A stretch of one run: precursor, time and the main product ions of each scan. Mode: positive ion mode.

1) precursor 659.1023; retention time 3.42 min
- TOP (> 70 %): 349.0368
- HIGH (30–70 %): 385.0535 311.0803
- MID (10–30 %): 659.1111 386.0455 370.0472 351.1480 351.0369 350.0341 195.9784
- LOW (≤ 10 %): 513.5681 513.0567 497.8698 403.0696 385.8948 369.0164 368.0506 352.0193 314.1266 284.8848 241.0692 195.0326

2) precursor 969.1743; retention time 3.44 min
- TOP (> 70 %): 659.1027 355.0429
- HIGH (30–70 %): 660.1038 385.0477 311.0820
- MID (10–30 %): 661.0994 367.0369 333.0656
- LOW (≤ 10 %): 772.0668 756.0823 667.0709 659.5865 560.0608 513.0558 501.1317 468.0053 387.0454 386.0504 370.0224 368.0432 349.0330 341.0168

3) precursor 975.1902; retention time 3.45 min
- TOP (> 70 %): 355.0435
- MID (10–30 %): 356.0470 333.0624
- LOW (≤ 10 %): 745.3734 734.6125 667.1246 666.1204 665.1142 665.0408 662.1003 661.1125 659.1014 490.0476 442.1476 371.0167 357.0426 335.0663 334.0673 311.0847 218.2384 156.0172 148.0717

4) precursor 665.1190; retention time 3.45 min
- TOP (> 70 %): 355.0453
- MID (10–30 %): 385.0503 356.0496 333.0636
- LOW (≤ 10 %): 645.1006 551.0485 518.9902 512.0687 511.0583 496.9937 452.0454 404.9774 388.0431 373.0521 370.0382 354.9014 352.1824 352.0491 335.0732 326.0337 311.0822 166.0156

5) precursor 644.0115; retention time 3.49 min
- TOP (> 70 %): 333.0612
- HIGH (30–70 %): 644.0085
- MID (10–30 %): 335.0685
- LOW (≤ 10 %): 641.0086 602.0161 570.1370 564.0237 549.4118 523.0032 490.9932 486.7790 474.1868 468.0059 458.1296 429.1214 422.8459 386.0723 341.0067 334.0562 322.9908 236.9630 180.9711

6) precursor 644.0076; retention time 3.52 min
- TOP (> 70 %): 644.0095
- MID (10–30 %): 602.0087 437.2344
- LOW (≤ 10 %): 641.2470 641.0082 631.4877 622.0412 560.7116 552.8374 479.1712 423.9921 398.9627 385.9440 367.0746 364.9019 358.9989 332.2177 323.9184 296.8170 248.0753 217.0123 180.9323

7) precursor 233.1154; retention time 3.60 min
- TOP (> 70 %): 233.1148
- MID (10–30 %): 133.0722
- LOW (≤ 10 %): 229.9812 216.0403 200.0320 116.0625 84.9594

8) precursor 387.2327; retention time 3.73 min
- TOP (> 70 %): 387.2354
- MID (10–30 %): 385.3034 385.0895 379.8676 348.9463 348.7794 345.0070 335.2265 323.0400 296.9402 284.9263 280.0085 277.1690 269.9320 250.9413 234.1754 229.0517 176.1319 160.9261 153.0196 133.0870 127.0920

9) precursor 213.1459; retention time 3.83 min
- TOP (> 70 %): 213.1468
- MID (10–30 %): 179.0284 131.9297
- LOW (≤ 10 %): 195.0349 186.9009 185.0145 148.0905 134.0855 132.9730 129.0480 84.9587

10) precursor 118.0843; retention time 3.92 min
- TOP (> 70 %): 118.0857
- LOW (≤ 10 %): 108.9128

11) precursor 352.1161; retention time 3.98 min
- TOP (> 70 %): 352.1138
- MID (10–30 %): 334.1029
- LOW (≤ 10 %): 350.1784 349.7133 348.0079 340.3870 338.0070 335.1076 330.3858 327.1643 314.0395 304.9793 295.9585 257.0257 250.9777 250.9341 227.2023 216.1084 174.9141 149.1277 134.0911 100.0828

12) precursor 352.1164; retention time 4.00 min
- TOP (> 70 %): 352.1163
- LOW (≤ 10 %): 340.0147 339.0043 335.1294 335.0979 334.1003 332.8996 324.0784 318.0439 262.0437 253.9922 249.9346 229.9192 227.1916 219.7792 196.9234 181.0217 175.9696 161.1298 149.0941 131.9597 112.9946

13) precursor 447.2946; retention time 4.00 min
- TOP (> 70 %): 447.2935
- LOW (≤ 10 %): 418.0897 405.0342 379.1657 377.2277 373.1259 338.8600 338.0077 316.8034 310.9848 283.0173 280.1712 269.9491 227.1350 220.9294 180.1419 131.0880

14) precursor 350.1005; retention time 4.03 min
- TOP (> 70 %): 350.1024
- MID (10–30 %): 338.0028 320.9213 276.0099 210.9029
- LOW (≤ 10 %): 348.0812 334.1027 296.9604 290.1484 282.8547 271.9379 255.1385 250.9421 246.9219 219.0977 199.1667 185.1333 149.0203 145.0060

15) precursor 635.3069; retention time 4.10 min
- TOP (> 70 %): 278.1875
- MID (10–30 %): 312.1185 279.1899 233.1346 191.0838
- LOW (≤ 10 %): 622.0245 595.3967 565.4730 531.0607 524.5131 508.8105 481.0320 462.1024 418.0394 333.0060 313.1194 287.9953 283.9681 263.1445 214.8654 179.0865 138.9118

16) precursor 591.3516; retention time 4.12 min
- TOP (> 70 %): 278.1907
- MID (10–30 %): 279.1975 233.1378
- LOW (≤ 10 %): 540.9682 506.9744 504.8368 494.8884 469.5507 394.9576 280.2041 278.1424 229.0448 218.1092 205.0988 204.0942 198.9457 192.0863 191.0836 179.0800 173.1389 130.0732 90.9719

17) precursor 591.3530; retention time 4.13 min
- TOP (> 70 %): 278.1901
- MID (10–30 %): 279.1937 233.1313
- LOW (≤ 10 %): 550.9058 548.9761 499.2085 446.7802 426.9243 409.0318 341.6600 337.2057 316.0251 278.1194 242.0203 234.1341 206.1047 205.1006 191.0853 189.0689 165.9268 118.0695 115.0539

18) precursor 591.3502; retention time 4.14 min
- TOP (> 70 %): 278.1898
- MID (10–30 %): 279.1951 233.1322
- LOW (≤ 10 %): 550.0108 538.4945 517.7055 496.9377 478.7745 453.7965 376.9035 352.1126 343.1752 278.0888 219.1063 218.1077 217.1029 205.0984 202.0764 193.1022 191.0779 178.0739 155.0869

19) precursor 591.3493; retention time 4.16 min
- TOP (> 70 %): 278.1907
- MID (10–30 %): 279.1919 233.1303
- LOW (≤ 10 %): 542.5252 511.4924 469.1171 450.9476 379.0026 280.1967 279.0989 234.1368 231.1209 229.0283 219.1073 204.0928 202.0788 193.0992 192.0872 191.0864 169.9483 152.8925 117.0667

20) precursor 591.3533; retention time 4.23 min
- TOP (> 70 %): 278.1900
- MID (10–30 %): 279.1950 233.1338
- LOW (≤ 10 %): 568.0203 516.6748 497.1276 455.9018 420.9644 281.2826 280.1917 219.1149 218.1115 205.0972 203.0877 197.1363 184.0798 179.0829 178.0798 150.9768 117.1003 117.0705 115.0548

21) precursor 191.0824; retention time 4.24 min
- TOP (> 70 %): 191.0851
- MID (10–30 %): 189.0701 165.0717
- LOW (≤ 10 %): 167.9792 163.0271 160.1070 145.0623 133.0737

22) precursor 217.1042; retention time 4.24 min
- TOP (> 70 %): 217.1055
- MID (10–30 %): 202.0736 136.9658 133.9377
- LOW (≤ 10 %): 215.0833 212.9294 203.0860 151.9850 139.0701 136.0356 131.0026

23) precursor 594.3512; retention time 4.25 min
- TOP (> 70 %): 278.1916
- MID (10–30 %): 279.1930 233.1316
- LOW (≤ 10 %): 570.0458 562.0676 554.5295 499.0075 495.3723 294.8879 292.9554 280.1797 277.8221 276.9046 270.1494 235.1405 218.1076 192.0896 191.0814 179.0880 162.9641 151.9809 117.0699

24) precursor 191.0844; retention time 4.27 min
- TOP (> 70 %): 191.0867
- LOW (≤ 10 %): 189.0666 178.0061 166.0725 136.0753 134.0706

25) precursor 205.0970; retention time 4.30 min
- TOP (> 70 %): 203.0837
- HIGH (30–70 %): 198.9779 180.9863 117.0669
- MID (10–30 %): 202.0790 191.0769 188.0582 187.0972 182.1056 162.9805 140.0076

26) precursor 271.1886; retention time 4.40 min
- TOP (> 70 %): 271.1872
- LOW (≤ 10 %): 269.3148 247.9224 213.0574 190.8845 189.1100 180.0283 168.8516 134.9705

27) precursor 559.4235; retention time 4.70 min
- TOP (> 70 %): 541.3878 117.0900
- HIGH (30–70 %): 342.2689
- MID (10–30 %): 559.4296 543.4003 542.3845 541.4407 539.0293 538.3855 461.9591 445.9669 430.9964 428.7794 407.2695 368.8270 257.1295 249.0038 245.0788 201.0144 176.1319 175.1259 164.9301

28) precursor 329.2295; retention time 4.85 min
- TOP (> 70 %): 329.2270
- MID (10–30 %): 312.2389
- LOW (≤ 10 %): 313.2364 289.1419 284.0827 263.9745 235.0993 234.0541 215.1615 194.9454 189.0445 174.9985 165.9931 132.9203 112.9913

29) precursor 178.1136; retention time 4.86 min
- TOP (> 70 %): 119.0532
- MID (10–30 %): 155.9733 149.0209 131.0813

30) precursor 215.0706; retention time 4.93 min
- TOP (> 70 %): 215.0735
- HIGH (30–70 %): 212.1100
- MID (10–30 %): 212.1916 211.0433 204.0553 199.0562 195.0598 185.0932 184.1120 160.0031 132.9327 131.9725 121.0176 103.0107 98.9861 90.9470
- LOW (≤ 10 %): 155.9749 126.0944

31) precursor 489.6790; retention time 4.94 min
- TOP (> 70 %): 489.6788
- HIGH (30–70 %): 342.1177 268.0970
- MID (10–30 %): 334.0970 333.1134 328.1022 316.0857 298.0750 269.1002
- LOW (≤ 10 %): 388.1071 343.1197 342.0632 335.1003 319.0984 317.0885 314.0863 305.0834 299.0780 286.1081 280.0654 212.1072 184.1120

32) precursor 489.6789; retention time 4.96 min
- TOP (> 70 %): 489.6795
- HIGH (30–70 %): 342.1181 268.0969
- MID (10–30 %): 334.0974 333.1134 328.1024 316.0859 298.0754 269.1005 184.1120
- LOW (≤ 10 %): 388.1066 343.1215 335.1024 329.1042 319.0988 317.0894 314.0870 305.0829 299.0789 286.1071 280.0641 212.1071

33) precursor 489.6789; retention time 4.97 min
- TOP (> 70 %): 489.6787
- HIGH (30–70 %): 342.1180 268.0969
- MID (10–30 %): 334.0973 333.1141 328.1028 316.0859 298.0755 269.1002
- LOW (≤ 10 %): 388.1068 370.0956 343.1200 335.1008 329.1074 319.0981 317.0887 314.0872 299.0771 286.1091 280.0644 212.1074 184.1121

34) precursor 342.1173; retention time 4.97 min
- TOP (> 70 %): 268.0959
- HIGH (30–70 %): 342.1177
- MID (10–30 %): 334.0986 333.1159 328.1027 316.0851 314.0898 298.0767 269.1019 212.1085 184.1113
- LOW (≤ 10 %): 340.0979 328.0670 317.0895 314.0501 306.0447 286.1060 281.0692 280.0677 270.1056 268.0567 185.1147

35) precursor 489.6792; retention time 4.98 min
- TOP (> 70 %): 489.6796
- HIGH (30–70 %): 342.1182 268.0970
- MID (10–30 %): 334.0974 333.1143 328.1026 316.0860
- LOW (≤ 10 %): 388.1083 370.0979 343.1203 335.1019 329.1044 319.0980 317.0902 314.0863 299.0788 298.0753 286.1067 280.0644 269.1003 212.1069 184.1124

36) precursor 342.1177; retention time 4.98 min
- TOP (> 70 %): 268.0968
- HIGH (30–70 %): 342.1169
- MID (10–30 %): 334.0993 328.1026 316.0850 298.0729 269.0991 212.1051 184.1155
- LOW (≤ 10 %): 333.1131 332.0609 327.0906 326.0433 319.0927 314.0822 305.0800 286.1074 280.0637 270.0775 240.1053 213.1083 185.1152

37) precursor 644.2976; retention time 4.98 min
- TOP (> 70 %): 336.1210 268.0970
- HIGH (30–70 %): 490.1814 489.6794 342.1180 314.1385
- MID (10–30 %): 333.1133 269.1006
- LOW (≤ 10 %): 490.6811 343.1198 337.1238 334.0980 328.1020 319.0986 316.0860 315.1422 314.0886 298.0750 286.1076 280.0643 212.1075 184.1127

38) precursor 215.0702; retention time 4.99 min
- TOP (> 70 %): 215.0693 212.1057 184.1118
- HIGH (30–70 %): 206.0647
- MID (10–30 %): 204.0674 202.0109 195.0661 194.0960 182.1022 166.0711 156.0791 131.9739 114.9637 102.9995 84.9983

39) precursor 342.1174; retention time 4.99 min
- TOP (> 70 %): 342.1187 268.0975
- HIGH (30–70 %): 333.1148
- MID (10–30 %): 328.1000 316.0853 269.0994 212.1088 184.1145
- LOW (≤ 10 %): 340.1044 334.0972 333.3419 319.0927 317.0972 314.0858 314.0424 305.6850 301.0978 286.1101 280.0640 246.0414 135.1201 133.0716

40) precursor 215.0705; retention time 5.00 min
- TOP (> 70 %): 215.0704 204.0633
- HIGH (30–70 %): 212.1078 184.1172 171.0257
- MID (10–30 %): 213.1105 200.0991 196.8462 190.0466 184.0848 182.0927 181.0474 162.0896 130.0669 90.9479

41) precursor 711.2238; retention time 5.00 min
- TOP (> 70 %): 416.1028
- HIGH (30–70 %): 711.2233 398.0906
- MID (10–30 %): 417.1059 399.0973 388.0688 336.1208 334.0968 316.0858 298.0749
- LOW (≤ 10 %): 489.6897 400.0944 370.0583 360.0747 346.0924 337.1235 328.0897 317.0884 299.0791 280.0650 268.0945 268.0624

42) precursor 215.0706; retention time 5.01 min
- TOP (> 70 %): 184.1141
- HIGH (30–70 %): 215.0697 212.1071
- MID (10–30 %): 213.0973 213.0668 212.0466 204.0647 200.0378 185.1162 181.0885 162.0076 159.9592 149.9454 131.9323 119.0839 115.0548 103.0043
- LOW (≤ 10 %): 135.0054 84.9960

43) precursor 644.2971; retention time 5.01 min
- TOP (> 70 %): 336.1206 268.0968
- MID (10–30 %): 490.1804 489.6794 342.1183 314.1388 269.0997
- LOW (≤ 10 %): 490.6826 388.1099 337.1227 334.1000 333.1149 328.1028 316.0846 315.1416 314.0869 308.0908 298.0750 286.1076 270.1002 212.1065 184.1124

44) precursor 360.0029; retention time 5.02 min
- TOP (> 70 %): 268.0984
- HIGH (30–70 %): 314.1396
- MID (10–30 %): 342.1182 334.1075 319.1105 316.0905 298.0728 269.1004 212.1062 179.0729 79.0237
- LOW (≤ 10 %): 336.8773 332.1126 331.9457 328.0967 319.9021 268.0333 210.0948 202.1027 196.1169 184.1111 129.0676

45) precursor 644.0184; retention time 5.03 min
- TOP (> 70 %): 336.1206 268.0972
- HIGH (30–70 %): 314.1383
- MID (10–30 %): 490.1812 489.6810 342.1190 269.0997
- LOW (≤ 10 %): 490.6842 337.1241 334.0999 333.1129 328.1022 319.1048 316.0843 315.1414 314.0860 308.0918 298.0718 286.1064 270.1062 212.1056 184.1128

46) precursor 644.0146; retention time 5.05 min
- TOP (> 70 %): 336.1209
- HIGH (30–70 %): 314.1356 268.0980
- LOW (≤ 10 %): 644.0125 539.9606 490.1779 470.1188 452.0698 398.0896 379.1006 337.1217 334.1068 325.0123 320.1029 314.0907 286.1083 286.0541 277.1149 269.0939 212.1094 201.0336 184.1105

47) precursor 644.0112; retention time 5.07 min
- TOP (> 70 %): 336.1223
- HIGH (30–70 %): 268.0955
- MID (10–30 %): 644.0074 641.3240 314.1425
- LOW (≤ 10 %): 628.5230 626.0613 623.0450 604.9715 603.9469 555.0150 421.7782 373.6787 342.1149 337.3257 325.1410 310.9893 308.0885 270.1001 185.1147 184.1119 153.0184

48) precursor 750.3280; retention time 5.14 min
- TOP (> 70 %): 336.1212
- HIGH (30–70 %): 437.1920
- MID (10–30 %): 438.1870 337.1228
- LOW (≤ 10 %): 719.0135 707.1663 694.6935 666.9636 634.8003 521.1608 427.1034 409.0685 383.2052 353.9510 338.1235 333.2015 333.0239 317.0127 310.8433 262.9962 200.0229 183.1169

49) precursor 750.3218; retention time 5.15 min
- TOP (> 70 %): 336.1184
- HIGH (30–70 %): 337.1235
- MID (10–30 %): 437.1954
- LOW (≤ 10 %): 708.9041 704.9290 656.9920 656.9452 646.7864 643.0061 596.8146 580.2646 569.6448 439.1887 438.1858 415.2001 405.0144 338.1394 335.1148 298.0980 291.1340 195.0245 136.9220

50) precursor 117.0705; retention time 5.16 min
- TOP (> 70 %): 117.0699
- HIGH (30–70 %): 75.0267

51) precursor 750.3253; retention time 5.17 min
- TOP (> 70 %): 336.1205
- HIGH (30–70 %): 437.1915
- MID (10–30 %): 598.3317 438.1908 337.1304 336.3503 334.1011 210.9007
- LOW (≤ 10 %): 730.9807 655.6555 646.5000 545.2733 440.1929 439.1985 415.1953 374.8700 331.8424 328.8745 317.9989 230.0163 215.0159 211.0496

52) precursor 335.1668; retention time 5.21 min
- TOP (> 70 %): 333.2794 331.8872 301.9980 294.9268 292.8926 268.1197 250.0037 89.0603
- HIGH (30–70 %): 333.1187 332.2143 331.2192 321.0571 317.0784 291.0424 269.8529 213.1477 163.0393 148.1133 87.0429

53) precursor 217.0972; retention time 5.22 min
- TOP (> 70 %): 175.0414 117.0705
- HIGH (30–70 %): 212.1215 190.0888 188.9853 174.9565 109.0522 107.0464

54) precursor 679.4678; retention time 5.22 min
- TOP (> 70 %): 679.4595
- MID (10–30 %): 623.9705 551.0840 531.0144 290.1421 197.0940
- LOW (≤ 10 %): 641.1001 636.4077 632.0324 608.7684 606.0023 602.0289 592.9810 541.0681 521.2687 393.6853 336.1235 316.9967 288.0597 265.1203 237.1118 136.9732

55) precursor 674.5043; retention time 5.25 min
- TOP (> 70 %): 674.4956 657.4852
- HIGH (30–70 %): 617.1792 336.1127 321.8527 234.1011 233.1733 175.1321 175.1127
- MID (10–30 %): 648.9944 635.3840 632.0296 631.1038 629.1310 625.0279 612.0613 485.2125 415.0132 359.0787 349.8830 291.2104 117.0954

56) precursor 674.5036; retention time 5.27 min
- TOP (> 70 %): 674.4971 117.0920
- HIGH (30–70 %): 317.0767 175.1327
- MID (10–30 %): 657.5019 657.4291 603.9402 563.3742 484.9372 465.2536 409.2057 339.1024 333.0321 327.0359 311.0724 304.8727 265.1321 233.1718 172.9933 120.0752 99.0791 80.0230

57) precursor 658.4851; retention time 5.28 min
- TOP (> 70 %): 117.0921
- HIGH (30–70 %): 233.1742 175.1328
- MID (10–30 %): 602.0634 601.0114 349.2576 292.2405 291.2139 212.0798
- LOW (≤ 10 %): 656.5261 631.5442 626.9988 578.9524 466.1709 455.9945 310.2269 303.0451 291.8432 234.1738 175.1026 157.1259 118.0912

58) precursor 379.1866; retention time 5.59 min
- TOP (> 70 %): 379.1842
- MID (10–30 %): 377.1789 232.9902 209.1214 177.8888
- LOW (≤ 10 %): 377.2781 363.3383 361.2398 357.0843 345.0822 338.9149 335.8728 331.8387 321.1531 315.2075 301.1626 294.8612 249.0874 218.0854 213.0400 165.0810 124.1174

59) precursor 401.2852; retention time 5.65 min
- TOP (> 70 %): 401.2848
- MID (10–30 %): 377.0003
- LOW (≤ 10 %): 399.2892 399.2552 383.9806 376.1302 367.0039 356.9879 352.7964 339.1367 331.1341 271.1323 268.8593 268.2687 252.8135 181.0848 170.9524 162.1304 133.9684 133.0627 116.9600 115.9580

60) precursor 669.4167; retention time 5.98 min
- TOP (> 70 %): 669.4213
- MID (10–30 %): 666.4738 622.0387
- LOW (≤ 10 %): 665.4568 637.0333 629.1522 610.0457 609.2745 555.5475 440.2682 391.2050 357.7238 284.1687 263.7190 239.9343 238.8954 234.1960 232.9187 221.1706 206.0599 173.0416 172.0910

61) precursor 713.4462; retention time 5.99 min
- TOP (> 70 %): 713.4503
- MID (10–30 %): 479.2469 271.1555 149.0089
- LOW (≤ 10 %): 709.4995 682.5950 675.0607 665.9625 641.3488 620.7770 511.1507 449.8650 435.2256 357.2007 354.9572 344.9236 282.8386 257.0332 199.0948 164.9379 115.0744 113.9723

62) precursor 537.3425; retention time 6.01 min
- TOP (> 70 %): 537.3412
- LOW (≤ 10 %): 535.1680 533.3737 492.8096 479.1357 465.2879 454.9289 450.8287 417.2799 382.2784 360.7545 351.0095 304.1588 248.0618 201.0919 185.1351 185.1061 185.0083 158.9890 135.0742 118.0744

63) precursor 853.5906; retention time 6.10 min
- TOP (> 70 %): 853.5907
- LOW (≤ 10 %): 805.0291 796.0740 789.5850 784.9131 768.9940 724.0118 632.1348 583.3974 582.0817 513.0207 488.7859 472.2150 462.8134 462.0132 421.2383 300.8986 298.1847 257.0345 254.8838 221.0527 192.0656

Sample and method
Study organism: Homo sapiens
Mass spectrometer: maXis
Study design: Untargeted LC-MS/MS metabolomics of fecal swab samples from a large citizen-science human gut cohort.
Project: AmericanGut3K dataset
